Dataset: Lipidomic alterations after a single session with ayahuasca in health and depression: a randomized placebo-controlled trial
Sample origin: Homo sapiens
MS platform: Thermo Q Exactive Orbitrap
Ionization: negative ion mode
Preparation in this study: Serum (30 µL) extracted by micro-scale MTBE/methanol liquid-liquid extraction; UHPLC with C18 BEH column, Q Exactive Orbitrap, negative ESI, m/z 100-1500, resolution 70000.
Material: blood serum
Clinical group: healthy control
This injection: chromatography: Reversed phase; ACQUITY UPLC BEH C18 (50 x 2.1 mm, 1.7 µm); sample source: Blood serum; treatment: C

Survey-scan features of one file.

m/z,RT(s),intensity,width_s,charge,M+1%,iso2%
157.9943,827,6.4e4,6,-,-,-
148.9701,828,1.6e5,10,-,-,-
206.9803,828,7.9e4,4,-,-,-
197.1185,828,6.7e4,5,-,-,-
221.8004,829,1.7e5,9,-,-,-
225.7958,829,1.2e5,7,-,-,-
260.8734,829,1.0e5,4,-,-,-
374.9085,829,8.0e4,4,-,-,-
128.0353,829,7.2e4,4,-,-,-
339.3268,829,6.1e4,8,-,-,-
369.3010,829,9.0e4,10,-,-,-
257.2123,829,8.9e4,8,-,-,-
403.1973,829,7.1e4,6,-,-,-
167.8775,829,6.6e4,7,-,-,-
125.9002,831,1.5e5,7,-,-,-
411.3482,832,7.8e4,7,-,-,-
341.2695,832,7.6e4,3,-,-,-
377.0037,832,7.4e4,4,-,-,-
285.2709,832,6.4e4,4,-,-,-
367.2853,832,6.1e4,4,-,-,-
311.2594,833,6.6e4,7,-,-,-
408.8701,834,8.5e4,6,-,-,-
184.0980,834,7.7e4,10,-,-,-
792.5320,834,6.9e4,6,-,-,-
167.0713,835,6.4e4,3,-,-,-
